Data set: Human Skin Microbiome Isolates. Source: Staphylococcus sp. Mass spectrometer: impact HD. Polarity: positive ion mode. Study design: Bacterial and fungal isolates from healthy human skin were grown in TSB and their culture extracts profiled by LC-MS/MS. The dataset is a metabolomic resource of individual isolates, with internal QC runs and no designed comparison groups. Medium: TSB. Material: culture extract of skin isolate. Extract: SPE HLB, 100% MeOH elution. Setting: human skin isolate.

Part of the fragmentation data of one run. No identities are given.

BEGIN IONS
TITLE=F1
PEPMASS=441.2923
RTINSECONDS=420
70.030 5
84.049 5
183.130 6
229.137 11
311.277 5
315.143 7
438.192 13
439.231 5
441.292 100
END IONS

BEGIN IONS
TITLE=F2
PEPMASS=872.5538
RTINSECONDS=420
299.244 1
631.333 2
632.336 1
645.352 1
646.344 1
816.494 2
817.491 2
818.502 1
872.554 100
END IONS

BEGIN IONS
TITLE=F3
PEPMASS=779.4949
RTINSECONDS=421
441.293 3
703.397 2
721.406 3
722.417 2
723.426 5
777.481 70
779.493 100
END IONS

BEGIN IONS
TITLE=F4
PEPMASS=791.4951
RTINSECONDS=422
661.359 1
735.432 5
736.435 2
737.442 1
791.495 100
END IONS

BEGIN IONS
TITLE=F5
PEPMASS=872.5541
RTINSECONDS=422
342.762 1
437.185 1
631.329 1
645.349 1
646.350 1
742.410 1
816.488 4
817.498 1
818.506 1
819.506 1
872.555 100
END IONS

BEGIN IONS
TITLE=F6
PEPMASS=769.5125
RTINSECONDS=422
269.068 29
287.079 30
305.090 18
315.076 66
317.091 21
333.088 100
334.091 17
343.146 26
351.098 47
361.084 22
371.140 34
379.095 66
389.152 65
407.163 16
435.159 26
445.218 63
446.220 18
463.228 17
END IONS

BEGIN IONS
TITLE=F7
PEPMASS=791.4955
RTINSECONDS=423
661.354 1
679.368 1
735.433 5
736.437 2
737.435 1
791.495 100
END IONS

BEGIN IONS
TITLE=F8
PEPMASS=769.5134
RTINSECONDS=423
241.070 17
269.067 40
287.080 36
305.090 25
315.075 75
333.087 100
334.091 20
343.145 30
351.097 56
361.081 27
371.140 37
379.094 54
389.153 65
390.155 15
417.222 22
435.159 25
445.216 66
463.224 19
END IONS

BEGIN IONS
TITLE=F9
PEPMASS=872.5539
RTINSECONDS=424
333.083 1
437.186 1
441.291 1
631.335 1
645.350 1
646.344 1
791.516 1
816.492 4
872.554 100
END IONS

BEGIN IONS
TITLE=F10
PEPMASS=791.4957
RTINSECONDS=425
661.357 1
735.432 6
736.434 2
737.438 1
791.495 100
END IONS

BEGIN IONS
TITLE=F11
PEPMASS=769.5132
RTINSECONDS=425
241.070 22
269.067 65
287.079 43
315.075 62
315.148 16
333.087 100
343.145 55
351.098 48
361.083 18
371.140 40
379.096 52
389.152 69
390.157 16
417.222 33
435.160 25
445.217 64
446.221 17
519.293 25
END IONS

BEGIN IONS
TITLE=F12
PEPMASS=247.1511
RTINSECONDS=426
66.000 3
98.029 4
107.030 5
120.053 9
124.060 100
125.062 8
148.063 23
149.065 4
154.050 5
165.090 15
189.096 3
END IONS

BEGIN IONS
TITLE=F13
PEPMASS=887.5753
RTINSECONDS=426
299.244 2
300.248 1
645.347 8
646.348 3
647.350 1
887.575 100
END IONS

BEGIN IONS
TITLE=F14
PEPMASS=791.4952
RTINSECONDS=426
661.356 1
679.372 1
735.430 5
736.435 2
737.435 1
791.495 100
END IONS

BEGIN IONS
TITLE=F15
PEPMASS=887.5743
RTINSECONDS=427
299.246 2
300.252 1
645.346 10
646.350 3
647.355 1
887.575 100
END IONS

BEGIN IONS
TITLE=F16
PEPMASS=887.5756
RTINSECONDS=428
299.247 2
300.250 1
524.469 1
645.346 12
646.350 3
647.354 1
887.575 100
END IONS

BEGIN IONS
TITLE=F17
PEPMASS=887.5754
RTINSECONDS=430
145.023 1
299.247 2
300.249 1
365.097 1
524.471 1
645.348 11
646.347 3
647.354 1
887.576 100
END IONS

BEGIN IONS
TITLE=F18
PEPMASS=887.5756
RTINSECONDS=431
299.245 1
300.252 1
645.346 9
646.349 3
647.348 1
887.575 100
END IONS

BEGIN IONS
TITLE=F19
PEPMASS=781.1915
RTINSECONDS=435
198.956 2
223.046 4
284.996 6
285.999 2
286.995 4
299.047 5
300.050 5
341.006 3
355.059 10
356.060 12
357.060 11
358.060 3
359.021 4
360.020 4
361.016 6
372.090 3
430.083 3
781.190 100
END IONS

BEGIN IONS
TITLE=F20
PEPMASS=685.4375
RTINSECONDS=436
311.284 1
685.437 100
END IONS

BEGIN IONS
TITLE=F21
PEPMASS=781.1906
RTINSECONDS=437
223.047 5
284.995 3
286.997 4
299.049 5
300.050 2
301.047 4
355.061 11
356.062 9
357.059 13
358.057 3
359.023 5
360.020 2
361.018 4
371.090 4
372.094 3
373.089 4
431.078 4
781.190 100
END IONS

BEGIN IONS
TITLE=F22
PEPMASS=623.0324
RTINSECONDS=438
269.924 4
289.932 5
290.916 5
331.944 12
351.951 8
393.964 21
395.960 4
413.971 12
415.966 12
455.984 16
457.979 6
475.989 21
477.985 37
478.988 4
540.004 100
541.007 10
558.014 33
623.032 90
END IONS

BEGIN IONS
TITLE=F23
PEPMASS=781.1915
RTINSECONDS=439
124.061 4
167.032 4
223.043 5
225.034 5
284.997 5
299.057 6
300.050 7
301.055 3
355.061 13
356.060 13
357.058 12
358.056 4
361.016 3
431.086 4
495.268 4
607.384 6
777.552 5
781.189 100
END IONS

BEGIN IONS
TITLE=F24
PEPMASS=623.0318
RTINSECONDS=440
269.923 5
287.936 4
289.931 7
291.925 5
331.944 13
351.950 8
393.963 22
413.970 13
415.966 13
455.983 18
457.981 6
475.990 21
477.985 35
478.985 5
540.003 100
541.005 7
558.015 35
623.031 92
END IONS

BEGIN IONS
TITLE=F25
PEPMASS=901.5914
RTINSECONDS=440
313.268 1
387.098 2
397.157 1
405.115 1
433.103 1
443.168 2
444.171 1
451.118 1
461.172 2
472.234 1
517.256 1
518.240 2
538.492 1
573.303 1
645.346 5
646.346 2
659.362 3
901.590 100
END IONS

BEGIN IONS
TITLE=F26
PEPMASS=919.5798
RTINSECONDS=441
477.670 1
685.425 1
863.527 2
917.407 1
917.611 1
919.581 100
END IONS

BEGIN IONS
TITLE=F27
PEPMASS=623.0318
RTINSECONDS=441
269.923 5
287.935 4
289.930 8
290.914 4
331.943 11
351.950 9
393.963 24
413.971 13
415.968 15
455.983 18
457.977 6
475.990 23
477.985 40
540.004 100
541.007 10
558.015 31
623.032 95
END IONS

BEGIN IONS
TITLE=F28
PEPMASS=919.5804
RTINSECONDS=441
863.512 3
864.513 1
919.582 100
END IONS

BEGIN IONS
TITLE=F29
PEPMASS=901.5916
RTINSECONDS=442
300.254 2
387.100 8
397.159 3
406.114 2
433.112 3
434.113 3
443.169 4
444.174 3
461.174 2
471.229 2
499.227 3
517.242 3
574.307 2
645.346 7
646.348 3
659.369 4
660.357 2
901.588 100
END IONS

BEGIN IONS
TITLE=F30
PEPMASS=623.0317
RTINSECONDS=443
287.935 5
289.929 7
290.916 5
331.943 14
351.953 8
373.957 5
393.964 26
395.959 5
413.972 16
415.966 14
455.982 20
457.979 7
475.989 25
477.984 42
540.004 100
541.008 9
558.015 33
623.032 83
END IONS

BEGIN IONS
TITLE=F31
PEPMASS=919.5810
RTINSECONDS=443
863.517 3
864.514 1
919.581 100
END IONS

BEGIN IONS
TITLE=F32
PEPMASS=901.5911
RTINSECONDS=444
359.102 3
387.102 5
397.154 3
405.112 4
425.155 2
433.106 2
443.166 2
444.166 3
461.182 2
471.232 3
500.236 2
517.241 4
574.301 2
645.351 8
646.353 2
659.362 4
660.361 2
901.592 100
END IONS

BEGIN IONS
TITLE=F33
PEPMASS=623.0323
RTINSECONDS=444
269.924 6
289.930 7
291.925 5
309.940 4
331.944 11
351.952 8
353.945 5
393.964 23
413.970 14
415.967 14
455.983 20
457.978 5
475.991 22
477.986 34
540.005 100
541.008 8
558.017 31
623.032 87
END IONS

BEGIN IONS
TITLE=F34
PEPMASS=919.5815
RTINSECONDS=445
279.141 1
863.516 2
864.514 1
919.581 100
END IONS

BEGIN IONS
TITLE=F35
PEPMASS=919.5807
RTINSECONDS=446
266.135 1
279.139 1
863.519 3
864.521 1
916.195 1
916.605 1
919.580 100
END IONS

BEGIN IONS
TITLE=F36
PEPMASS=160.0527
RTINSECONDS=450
115.025 18
116.030 4
117.031 21
130.039 100
131.045 8
132.056 23
143.047 20
158.035 5
160.052 30
END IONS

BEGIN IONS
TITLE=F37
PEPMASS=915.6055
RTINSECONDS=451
299.248 1
300.247 1
327.277 1
328.280 1
365.095 1
552.516 1
553.510 1
645.349 5
646.346 2
673.378 4
674.378 1
915.607 100
END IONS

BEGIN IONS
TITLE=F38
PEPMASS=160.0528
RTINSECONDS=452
103.025 5
115.025 23
117.028 4
118.037 6
130.039 100
131.044 10
132.054 27
142.041 7
143.048 27
158.040 5
160.052 31
END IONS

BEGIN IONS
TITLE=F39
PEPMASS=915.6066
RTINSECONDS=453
299.247 2
300.251 1
327.276 1
328.279 1
365.100 1
645.346 9
646.351 3
647.354 1
673.370 1
674.381 2
856.232 1
915.606 100
END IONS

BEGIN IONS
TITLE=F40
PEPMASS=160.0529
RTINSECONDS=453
115.026 27
117.030 18
120.029 8
130.039 100
131.043 7
132.054 31
142.039 5
143.048 38
160.054 32
END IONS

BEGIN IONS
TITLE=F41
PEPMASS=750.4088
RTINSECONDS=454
693.346 4
709.382 100
710.387 44
711.385 58
712.385 20
713.382 4
747.504 8
750.413 2
END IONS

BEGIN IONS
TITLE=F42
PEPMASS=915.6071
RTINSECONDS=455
645.344 7
646.351 4
673.383 4
856.226 2
915.609 100
END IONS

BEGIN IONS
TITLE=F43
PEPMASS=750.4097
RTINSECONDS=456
693.360 2
709.382 100
710.385 52
711.382 56
712.385 20
713.385 3
747.506 3
748.510 2
END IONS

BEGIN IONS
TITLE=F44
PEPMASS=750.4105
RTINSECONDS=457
693.345 3
695.349 3
709.382 100
710.386 43
711.382 53
712.385 20
713.388 4
747.506 2
END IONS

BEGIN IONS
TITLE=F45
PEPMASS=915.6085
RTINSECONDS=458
327.278 2
645.343 6
646.377 2
673.381 2
674.378 1
743.518 1
855.211 3
856.213 1
857.212 3
858.219 2
915.607 100
END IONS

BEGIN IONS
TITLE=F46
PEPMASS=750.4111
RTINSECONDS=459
693.348 2
695.354 2
709.383 100
710.384 50
711.381 56
712.386 20
713.388 3
END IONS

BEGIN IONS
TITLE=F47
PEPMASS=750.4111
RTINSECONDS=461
693.344 3
709.383 100
710.386 48
711.382 65
712.383 22
713.388 5
END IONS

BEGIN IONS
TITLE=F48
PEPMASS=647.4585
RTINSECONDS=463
90.945 3
147.092 5
189.141 4
193.064 3
291.102 9
347.169 17
348.166 4
441.285 14
442.287 8
591.400 4
645.544 3
647.458 100
END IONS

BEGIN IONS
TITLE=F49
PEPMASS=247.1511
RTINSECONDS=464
83.028 7
107.031 14
120.053 5
124.060 100
125.062 7
148.062 19
154.053 3
165.090 8
189.098 2
END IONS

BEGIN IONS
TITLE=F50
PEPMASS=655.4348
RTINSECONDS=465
204.042 2
228.129 3
255.123 2
360.185 2
417.239 2
445.265 25
446.268 8
460.291 89
461.294 26
462.307 4
463.290 2
478.304 2
655.434 100
END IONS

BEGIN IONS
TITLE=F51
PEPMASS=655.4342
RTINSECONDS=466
255.123 2
283.246 2
311.281 3
360.179 2
445.267 25
446.271 7
460.289 81
461.295 31
462.297 5
478.299 2
537.480 2
652.562 2
655.434 100
END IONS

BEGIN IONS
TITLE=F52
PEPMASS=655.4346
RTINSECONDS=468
158.943 2
228.129 2
255.119 2
263.124 3
283.251 3
360.181 2
443.296 3
445.264 25
446.274 7
460.289 85
461.296 29
462.293 6
478.298 3
653.493 2
655.432 100
END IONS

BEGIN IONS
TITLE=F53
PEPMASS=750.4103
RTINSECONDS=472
693.348 2
709.383 100
710.385 48
711.382 53
712.386 22
713.387 2
END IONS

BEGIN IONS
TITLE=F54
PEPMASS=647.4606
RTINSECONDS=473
147.093 4
194.988 2
217.062 2
235.042 2
291.101 6
329.158 2
347.167 15
348.169 4
385.221 4
403.237 5
441.286 18
442.291 5
591.396 6
592.396 2
608.427 8
609.420 5
645.330 3
647.459 100
END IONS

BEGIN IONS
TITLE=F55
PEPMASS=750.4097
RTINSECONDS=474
693.353 3
709.383 100
710.385 51
711.382 52
712.384 20
713.386 4
END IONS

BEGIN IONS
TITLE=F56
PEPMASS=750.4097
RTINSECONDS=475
693.350 3
709.383 100
710.386 51
711.382 55
712.385 20
713.388 3
END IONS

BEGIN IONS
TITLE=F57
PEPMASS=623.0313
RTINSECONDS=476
287.938 4
289.931 9
329.945 4
331.943 10
351.953 8
352.935 5
393.964 22
395.958 4
413.970 12
415.964 13
455.983 20
457.978 5
475.990 17
477.985 30
540.004 100
541.008 8
558.014 26
623.032 97
END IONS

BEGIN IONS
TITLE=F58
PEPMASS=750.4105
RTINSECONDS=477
693.350 3
709.383 100
710.385 52
711.383 58
712.385 23
713.385 4
END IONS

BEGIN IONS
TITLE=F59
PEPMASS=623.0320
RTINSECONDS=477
289.932 7
291.925 5
331.944 10
351.952 7
353.947 5
393.965 18
413.972 13
414.961 4
415.967 12
455.982 19
457.978 6
475.988 24
477.986 37
540.004 92
541.007 10
558.015 32
559.013 5
623.031 100
END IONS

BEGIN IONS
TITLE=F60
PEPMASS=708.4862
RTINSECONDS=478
162.001 3
183.983 61
184.986 3
185.981 4
305.238 4
437.191 3
466.253 8
579.439 3
607.393 3
705.181 9
706.186 7
706.366 3
708.486 100
END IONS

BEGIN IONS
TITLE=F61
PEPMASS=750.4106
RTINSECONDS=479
283.251 3
311.281 4
693.350 2
695.350 2
709.382 100
710.386 45
711.383 53
712.385 19
713.386 3
END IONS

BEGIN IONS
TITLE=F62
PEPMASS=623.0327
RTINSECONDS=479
287.936 5
289.931 8
311.934 4
331.942 11
333.939 4
351.950 7
393.964 21
395.957 4
413.970 16
415.968 11
455.982 19
457.978 8
475.988 17
477.986 40
540.004 100
541.009 8
558.015 27
623.032 84
END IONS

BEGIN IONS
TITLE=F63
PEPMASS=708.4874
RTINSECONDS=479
158.942 4
183.984 53
184.985 4
185.982 4
216.905 3
311.286 2
466.255 5
495.264 2
620.463 3
705.192 8
705.443 4
705.496 3
705.562 2
706.191 6
708.485 100
END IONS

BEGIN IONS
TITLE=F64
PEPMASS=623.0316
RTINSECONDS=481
287.936 6
289.929 9
329.946 8
331.943 12
351.950 7
373.956 6
393.963 23
395.959 5
413.970 12
415.965 14
455.983 15
457.980 7
475.989 23
477.985 43
540.004 99
541.006 9
558.017 35
623.031 100
END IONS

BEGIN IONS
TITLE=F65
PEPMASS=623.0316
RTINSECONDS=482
269.923 5
289.930 8
331.940 9
351.950 10
353.948 6
373.956 6
393.965 21
395.960 5
413.971 11
415.969 14
455.982 25
457.980 8
475.989 24
477.985 38
540.003 100
541.008 11
558.013 34
623.031 93
END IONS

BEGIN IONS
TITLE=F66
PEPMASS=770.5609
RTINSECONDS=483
194.984 8
226.930 8
283.250 100
284.253 26
285.261 4
311.284 80
312.282 13
340.310 37
341.318 9
368.342 34
369.351 10
380.303 12
381.310 5
408.341 5
437.198 4
646.578 9
770.559 63
END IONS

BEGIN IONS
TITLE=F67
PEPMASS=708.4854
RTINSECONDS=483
152.007 3
158.942 4
183.983 53
305.235 4
311.282 7
466.256 4
495.253 4
705.488 5
708.484 100
END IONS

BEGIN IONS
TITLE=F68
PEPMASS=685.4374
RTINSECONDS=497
685.437 100
END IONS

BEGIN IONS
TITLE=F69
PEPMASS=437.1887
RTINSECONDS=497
175.015 5
381.177 7
435.217 6
435.277 7
437.188 100
END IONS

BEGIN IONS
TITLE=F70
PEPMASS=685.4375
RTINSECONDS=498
685.437 100
END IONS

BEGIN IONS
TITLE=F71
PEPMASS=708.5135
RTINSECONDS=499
158.942 8
196.973 5
311.287 9
437.184 5
439.198 12
440.197 9
495.262 78
496.269 32
497.270 8
551.329 90
552.327 46
553.333 11
607.390 100
608.390 32
663.455 80
664.455 35
665.456 12
687.486 6
END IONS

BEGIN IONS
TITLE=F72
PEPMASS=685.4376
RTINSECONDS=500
685.437 100
END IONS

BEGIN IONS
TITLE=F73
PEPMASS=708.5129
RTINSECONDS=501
64.943 3
226.934 6
383.136 3
439.203 15
440.204 8
495.261 77
496.267 34
497.265 7
551.328 94
552.329 36
553.334 6
607.390 100
608.394 55
609.391 7
663.451 77
664.459 35
665.462 11
END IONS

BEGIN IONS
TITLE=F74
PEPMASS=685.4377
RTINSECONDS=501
685.438 100
END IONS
